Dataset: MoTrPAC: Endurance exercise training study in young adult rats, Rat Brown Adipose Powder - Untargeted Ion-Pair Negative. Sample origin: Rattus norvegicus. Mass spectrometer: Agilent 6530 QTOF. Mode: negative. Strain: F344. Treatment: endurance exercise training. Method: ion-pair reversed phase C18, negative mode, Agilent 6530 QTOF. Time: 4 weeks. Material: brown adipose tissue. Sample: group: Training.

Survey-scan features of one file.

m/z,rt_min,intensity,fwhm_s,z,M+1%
852.463,14.72,2.8e3,4,-,-
1022.273,14.72,2.3e3,9,-,-
953.421,14.73,7.0e3,9,1,55
931.442,14.73,6.5e3,8,1,58
555.288,14.73,5.9e3,6,-,-
540.314,14.75,6.1e3,7,-,-
474.263,14.75,5.7e3,6,-,-
474.345,14.75,2.9e3,8,-,-
974.290,14.75,2.4e3,7,-,-
959.198,14.77,1.3e4,7,-,-
701.292,14.77,1.2e4,7,-,-
579.306,14.77,8.4e3,7,-,-
1044.175,14.77,7.9e3,7,-,-
485.280,14.77,7.7e3,7,-,-
497.316,14.77,2.7e3,19,-,-
945.477,14.77,2.7e3,5,-,-
967.461,14.77,2.6e3,5,-,-
132.924,14.78,3.3e3,27,-,-
653.246,14.80,7.7e3,5,-,-
522.303,14.80,6.4e3,5,1,38
656.832,14.80,5.5e3,9,-,-
571.854,14.80,5.3e3,10,-,-
494.297,14.80,5.2e3,17,-,-
401.899,14.80,5.2e3,9,-,-
486.876,14.80,4.9e3,12,-,-
675.224,14.80,4.1e3,4,-,-
489.366,14.80,4.1e3,11,-,-
760.205,14.80,3.6e3,5,-,-
741.808,14.80,3.3e3,9,-,-
894.946,14.80,3.3e3,5,-,-
231.944,14.80,3.1e3,9,-,-
479.298,14.80,3.0e3,6,-,-
826.787,14.80,2.7e3,10,-,-
1046.345,14.80,2.6e3,7,1,59
765.245,14.82,9.1e3,5,-,-
434.238,14.82,7.4e3,3,-,-
557.428,14.82,7.1e3,8,1,21
654.304,14.82,5.6e3,8,-,-
896.341,14.82,4.2e3,5,1,53
920.026,14.82,4.0e3,12,-,-
677.290,14.82,3.1e3,7,-,-
494.331,14.82,3.0e3,13,-,-
253.216,14.82,2.7e3,8,-,-
316.921,14.82,2.7e3,10,-,-
665.095,14.83,8.6e3,13,1,27
750.073,14.83,6.3e3,12,1,26
835.049,14.83,4.6e3,12,-,-
587.393,14.83,3.7e3,4,-,-
570.330,14.83,3.2e3,12,-,-
1005.006,14.83,2.8e3,12,-,-
829.295,14.83,2.5e3,7,-,-
535.240,14.85,8.1e3,4,-,-
295.228,14.85,7.2e3,5,-,-
651.376,14.85,7.0e3,10,-,-
673.357,14.85,5.9e3,10,1,49
605.247,14.85,5.6e3,5,-,-
776.451,14.85,4.2e3,5,-,-
685.273,14.85,3.4e3,5,-,-
640.282,14.85,3.4e3,6,-,-
925.166,14.85,3.1e3,5,-,-
620.219,14.85,2.7e3,4,-,-
705.196,14.85,2.5e3,4,-,-
998.287,14.85,2.5e3,7,1,66
627.227,14.85,2.5e3,4,-,-
552.332,14.87,1.3e4,6,1,32
976.305,14.87,1.3e4,7,1,46
868.519,14.87,1.3e4,4,-,-
670.233,14.87,1.2e4,5,-,-
826.469,14.87,1.1e4,4,1,50
557.385,14.87,9.1e3,5,1,32
407.189,14.87,6.9e3,11,-,-
755.212,14.87,6.1e3,6,-,-
225.186,14.87,5.4e3,8,-,-
848.453,14.87,5.2e3,4,1,47
592.304,14.87,4.5e3,5,1,38
471.214,14.87,4.3e3,4,-,-
818.501,14.87,3.6e3,5,1,51
933.429,14.87,3.1e3,10,1,75
993.593,14.87,2.9e3,4,-,-
1018.407,14.87,2.3e3,6,-,-
645.306,14.88,8.9e3,6,-,-
592.251,14.88,8.1e3,4,1,28
1019.610,14.88,7.9e3,4,1,62
378.157,14.88,3.8e3,5,-,-
461.288,14.88,3.4e3,4,-,-
669.296,14.88,3.1e3,7,-,-
1104.587,14.88,2.9e3,4,-,-
836.253,14.90,1.1e4,5,1,35
929.494,14.90,7.8e3,5,1,55
594.341,14.90,7.2e3,4,-,-
1100.652,14.90,6.5e3,4,-,-
646.233,14.90,6.0e3,5,-,-
995.609,14.90,5.1e3,4,-,-
660.349,14.90,4.9e3,6,-,-
802.470,14.90,4.8e3,6,1,48
731.210,14.90,3.5e3,5,-,-
566.332,14.90,3.2e3,5,-,-
1099.449,14.90,2.4e3,5,-,-
1091.186,14.90,2.3e3,4,-,-
824.452,14.90,2.3e3,4,-,-
568.309,14.92,8.3e3,5,1,34
921.231,14.92,7.0e3,5,-,-
1014.471,14.92,3.7e3,5,1,72
467.311,14.92,2.5e3,9,-,-
580.117,14.93,1.3e4,11,1,22
303.233,14.93,6.7e3,5,1,20
435.211,14.93,4.4e3,4,-,-
779.212,14.93,4.2e3,5,-,-
843.313,14.93,4.0e3,9,1,38
872.453,14.93,4.0e3,6,-,-
758.334,14.93,4.0e3,9,-,-
496.143,14.93,3.7e3,11,-,-
452.193,14.93,3.3e3,4,-,-
835.513,14.93,3.0e3,4,-,-
506.349,14.93,3.0e3,4,-,-
655.264,14.93,2.6e3,6,-,-
864.188,14.93,2.5e3,4,-,-
928.290,14.93,2.5e3,9,1,50
850.468,14.95,9.0e3,5,1,42
714.298,14.95,7.7e3,8,1,37
694.234,14.95,6.6e3,5,1,40
892.517,14.95,6.3e3,7,-,-
706.284,14.95,5.5e3,5,1,33
436.252,14.95,5.0e3,6,-,-
1026.322,14.95,4.5e3,6,1,56
811.515,14.95,3.7e3,5,1,60
558.293,14.95,3.5e3,4,-,-
799.276,14.95,3.3e3,4,-,-
944.944,14.95,3.1e3,5,-,-
884.255,14.95,2.9e3,4,-,-
639.410,14.95,2.6e3,8,1,49
161.093,14.95,2.4e3,4,-,-
670.234,14.96,1.3e4,5,1,33
279.234,14.96,1.0e4,6,-,-
1002.322,14.96,7.6e3,6,1,42
755.213,14.96,7.3e3,6,1,31
1067.613,14.96,6.5e3,4,-,-
827.473,14.96,5.6e3,4,-,-
953.495,14.96,4.7e3,5,1,78
482.349,14.96,4.5e3,5,1,47
485.325,14.96,3.0e3,5,-,-
1152.592,14.96,2.9e3,4,-,-
205.083,14.96,2.8e3,4,-,-
740.257,14.96,2.3e3,4,-,-
526.292,14.98,1.3e4,6,-,-
775.277,14.98,1.2e4,5,1,37
687.325,14.98,9.2e3,5,1,35
860.255,14.98,8.2e3,6,1,40
684.350,14.98,8.0e3,5,1,31
1001.564,14.98,7.7e3,4,1,49
483.274,14.98,7.6e3,5,-,-
1128.589,14.98,6.7e3,4,1,69
446.288,14.98,4.8e3,7,-,-
840.190,14.98,4.7e3,5,-,-
945.232,14.98,4.6e3,7,1,44
682.283,14.98,4.3e3,5,-,-
528.306,14.98,3.6e3,7,-,-
854.503,14.98,3.6e3,6,-,-
897.481,14.98,3.4e3,4,-,-
986.610,14.98,3.0e3,4,-,-
1140.638,14.98,2.6e3,7,1,54
1145.676,14.98,2.6e3,4,-,-
1023.545,14.98,2.5e3,5,-,-
1030.209,14.98,2.5e3,6,-,-
611.271,14.98,2.3e3,4,-,-
741.245,15.00,1.3e4,5,1,27
455.269,15.00,1.2e4,5,1,32
1143.586,15.00,6.7e3,4,1,61
826.223,15.00,5.2e3,6,1,27
1072.575,15.00,2.8e3,4,-,-
1074.318,15.00,2.5e3,10,1,58
275.203,15.00,2.3e3,4,-,-
557.364,15.01,1.3e4,5,1,41
653.292,15.01,1.3e4,5,1,40
655.422,15.01,9.2e3,5,1,57
499.295,15.01,8.2e3,4,-,-
620.359,15.01,5.7e3,5,-,-
1104.588,15.01,4.8e3,4,1,68
546.285,15.01,4.7e3,5,1,28
540.333,15.01,4.4e3,7,-,-
911.200,15.01,3.0e3,6,1,51
554.302,15.01,2.9e3,24,-,-
977.565,15.01,2.7e3,4,-,-
970.354,15.01,2.4e3,6,-,-
543.313,15.03,8.7e3,5,-,-
1175.600,15.03,7.2e3,4,1,62
647.325,15.03,4.6e3,6,-,-
1165.568,15.03,3.8e3,6,1,62
587.347,15.03,3.4e3,5,-,-
564.333,15.03,3.2e3,5,1,56
533.290,15.03,3.0e3,11,-,-
1097.679,15.05,8.6e3,4,1,55
1080.589,15.05,7.2e3,5,1,47
504.311,15.05,7.0e3,5,-,-
646.233,15.05,5.9e3,6,1,30
830.501,15.05,4.7e3,6,1,62
748.303,15.05,2.7e3,5,-,-
386.238,15.05,2.5e3,5,-,-
559.290,15.05,2.5e3,7,-,-
816.486,15.05,2.4e3,5,-,-
921.231,15.06,9.8e3,6,1,38
271.228,15.06,9.7e3,5,1,17
858.532,15.06,8.4e3,5,1,60
1006.208,15.06,5.7e3,7,1,32
349.206,15.06,4.9e3,4,-,-
758.424,15.06,4.6e3,5,-,-
1091.187,15.06,3.7e3,7,1,38
881.569,15.06,3.0e3,4,-,-
943.511,15.06,2.8e3,5,-,-
671.355,15.06,2.4e3,6,-,-
519.367,15.06,2.3e3,4,-,-
356.207,15.06,2.3e3,6,-,-
603.404,15.08,1.2e4,11,1,50
496.266,15.08,1.2e4,6,-,-
604.361,15.08,9.6e3,5,-,-
251.201,15.08,9.1e3,5,-,-
496.231,15.08,8.5e3,5,-,-
1116.637,15.08,6.9e3,5,1,73
502.294,15.08,5.2e3,6,-,-
447.215,15.08,5.0e3,5,-,-
1176.164,15.08,2.8e3,8,-,-
337.205,15.10,1.3e4,5,1,21
1050.320,15.10,9.9e3,7,1,41
424.178,15.10,9.7e3,11,-,-
679.307,15.10,6.5e3,8,1,36
937.215,15.10,5.6e3,5,1,38
447.251,15.10,4.8e3,4,-,-
568.255,15.10,4.5e3,7,-,-
472.303,15.10,4.0e3,6,1,34
1022.191,15.10,3.4e3,5,-,-
692.315,15.10,3.0e3,6,-,-
409.307,15.10,2.7e3,5,-,-
1072.301,15.10,2.4e3,6,1,45
518.215,15.10,2.3e3,4,-,-
307.195,15.11,9.1e3,5,-,-
647.320,15.11,8.9e3,5,1,42
852.237,15.11,8.7e3,5,1,36
611.271,15.11,4.5e3,5,1,43
464.278,15.11,3.0e3,6,-,-
1107.168,15.11,2.6e3,5,-,-
405.260,15.11,2.4e3,3,-,-
628.362,15.13,7.5e3,5,1,43
1076.653,15.13,5.0e3,5,1,59
1092.637,15.13,4.5e3,4,1,53
834.531,15.13,3.9e3,7,1,64
680.362,15.13,3.3e3,6,-,-
696.250,15.13,3.0e3,4,-,-
716.311,15.13,2.8e3,6,-,-
1161.628,15.13,2.5e3,5,1,79
480.309,15.13,2.3e3,5,-,-
897.230,15.15,1.0e4,7,-,-
1052.651,15.15,8.1e3,4,1,48
982.207,15.15,7.0e3,6,1,43
573.423,15.15,6.7e3,5,-,-
1067.186,15.15,6.0e3,5,1,29
639.327,15.15,5.6e3,5,-,-
636.351,15.15,5.5e3,6,-,-
1152.163,15.15,4.0e3,5,-,-
1137.630,15.15,3.8e3,4,1,64
765.468,15.15,3.5e3,7,1,50
569.322,15.15,3.2e3,12,-,-
367.232,15.15,2.9e3,12,-,-
566.346,15.15,2.4e3,8,-,-
470.262,15.16,6.5e3,36,1,37
607.261,15.16,5.7e3,5,-,-
316.921,15.16,4.0e3,10,-,-
593.367,15.16,3.2e3,4,-,-
473.230,15.18,7.9e3,5,-,-
571.854,15.18,6.4e3,10,-,-
401.898,15.18,5.7e3,11,-,-
656.832,15.18,5.7e3,11,-,-
826.786,15.18,3.6e3,9,-,-
656.364,15.18,3.6e3,5,-,-
390.312,15.18,3.1e3,30,-,-
849.200,15.18,3.0e3,5,-,-
574.332,15.18,2.8e3,6,-,-
558.207,15.18,2.5e3,4,-,-
592.322,15.18,2.5e3,8,-,-
643.185,15.18,2.4e3,4,-,-
594.268,15.20,1.2e4,5,1,25
381.232,15.20,9.1e3,5,-,-
297.243,15.20,6.5e3,6,-,-
486.876,15.20,6.3e3,12,-,-
679.248,15.20,6.1e3,4,-,-
741.809,15.20,5.5e3,9,-,-
594.133,15.20,4.7e3,10,-,-
679.110,15.20,3.7e3,11,1,29
764.226,15.20,3.5e3,5,-,-
996.740,15.20,3.0e3,7,-,-
911.763,15.20,2.9e3,9,-,-
764.087,15.20,2.7e3,10,-,-
425.180,15.20,2.3e3,10,-,-
502.294,15.21,1.1e4,5,1,35
438.269,15.21,9.0e3,5,1,44
544.280,15.21,4.7e3,7,-,-
593.306,15.21,4.4e3,4,-,-
716.257,15.23,7.5e3,5,-,-
458.349,15.23,7.5e3,5,-,-
648.250,15.23,7.1e3,5,-,-
386.195,15.23,6.9e3,5,-,-
801.234,15.23,5.7e3,5,1,34
692.315,15.23,5.5e3,5,1,38
461.322,15.23,5.5e3,5,-,-
549.319,15.23,5.4e3,7,1,40
383.221,15.23,5.2e3,4,-,-
425.258,15.23,5.2e3,5,1,35
886.212,15.23,4.2e3,5,-,-
231.944,15.23,3.8e3,9,-,-
818.204,15.23,3.5e3,4,-,-
971.190,15.23,3.2e3,5,-,-
161.093,15.23,3.1e3,5,-,-
568.325,15.23,3.1e3,6,-,-
923.652,15.23,3.0e3,4,-,-
432.216,15.23,2.8e3,6,-,-
862.269,15.23,2.7e3,5,-,-
719.274,15.23,2.6e3,4,-,-
777.292,15.23,2.4e3,5,-,-
804.252,15.23,2.3e3,4,-,-
753.292,15.25,1.1e4,4,1,36
838.270,15.25,1.1e4,4,1,27
687.383,15.25,6.7e3,5,1,41
733.226,15.25,6.4e3,4,-,-
923.247,15.25,5.9e3,5,-,-
1045.665,15.25,5.0e3,4,-,-
1008.223,15.25,4.9e3,4,-,-
665.339,15.25,4.6e3,4,-,-
570.325,15.25,3.6e3,14,1,46
1104.683,15.25,3.5e3,7,-,-
543.327,15.25,3.3e3,3,-,-
623.323,15.25,3.1e3,7,-,-
461.363,15.25,2.3e3,8,-,-
707.211,15.26,5.7e3,4,-,-
1163.644,15.26,5.6e3,4,1,57
460.284,15.26,4.5e3,5,-,-
469.285,15.26,3.9e3,5,-,-
792.190,15.26,3.8e3,3,-,-
662.367,15.26,3.8e3,5,-,-
684.408,15.26,2.7e3,6,1,37
914.607,15.26,2.3e3,4,-,-
528.311,15.28,1.0e4,4,-,-
973.625,15.28,9.4e3,5,1,55
622.233,15.28,8.6e3,5,1,32
1019.651,15.28,4.9e3,5,1,48
796.549,15.28,4.0e3,4,1,40
1075.693,15.28,3.9e3,4,-,-
633.352,15.28,3.0e3,7,-,-
1023.649,15.28,2.4e3,6,-,-
1032.588,15.30,1.1e4,5,1,58
534.282,15.30,1.1e4,6,-,-
362.195,15.30,6.4e3,5,-,-
905.565,15.30,5.7e3,5,1,45
143.991,15.30,5.3e3,11,-,-
1117.566,15.30,5.2e3,5,1,52
359.220,15.30,5.2e3,5,-,-
515.274,15.30,4.8e3,5,1,27
718.352,15.30,3.2e3,7,-,-
1076.676,15.30,2.9e3,4,-,-
792.484,15.30,2.4e3,9,-,-
540.331,15.31,9.6e3,5,1,29
1134.657,15.31,7.7e3,5,1,50
382.295,15.31,5.1e3,4,-,-
804.536,15.31,4.5e3,5,1,52
528.474,15.31,4.5e3,15,1,43
806.503,15.31,4.3e3,8,-,-
437.291,15.31,4.3e3,5,-,-
721.328,15.31,3.8e3,7,1,38
530.305,15.31,3.7e3,6,-,-
1131.681,15.31,3.1e3,6,1,82
385.270,15.31,3.0e3,5,-,-
455.410,15.33,1.2e4,4,1,39
807.508,15.33,5.6e3,6,1,43
477.393,15.33,4.1e3,4,-,-
724.302,15.33,3.6e3,8,1,36
820.516,15.33,3.6e3,9,1,70
394.183,15.33,2.6e3,5,-,-
391.208,15.33,2.4e3,5,-,-
950.387,15.35,1.1e4,6,1,53
351.222,15.35,5.1e3,5,-,-
904.569,15.35,4.2e3,6,-,-
381.247,15.35,2.7e3,14,-,-
594.341,15.35,2.3e3,5,-,-
281.249,15.36,1.3e4,7,1,23
982.209,15.36,7.0e3,6,-,-
1045.665,15.36,6.3e3,5,1,60
572.317,15.36,6.2e3,7,1,43
1067.186,15.36,5.8e3,5,-,-
581.478,15.36,4.8e3,4,-,-
484.364,15.36,4.1e3,6,1,37
1094.651,15.36,3.8e3,4,-,-
704.301,15.36,3.3e3,6,-,-
569.347,15.36,2.4e3,9,-,-
684.298,15.38,8.1e3,4,-,-
966.640,15.38,3.2e3,4,-,-
1026.319,15.38,2.5e3,8,1,47
1058.604,15.40,1.3e4,6,1,47
1143.583,15.40,6.9e3,5,1,47
903.182,15.40,5.7e3,8,1,36
645.276,15.40,4.7e3,4,-,-
547.324,15.40,4.5e3,4,-,-
363.222,15.40,3.0e3,5,-,-
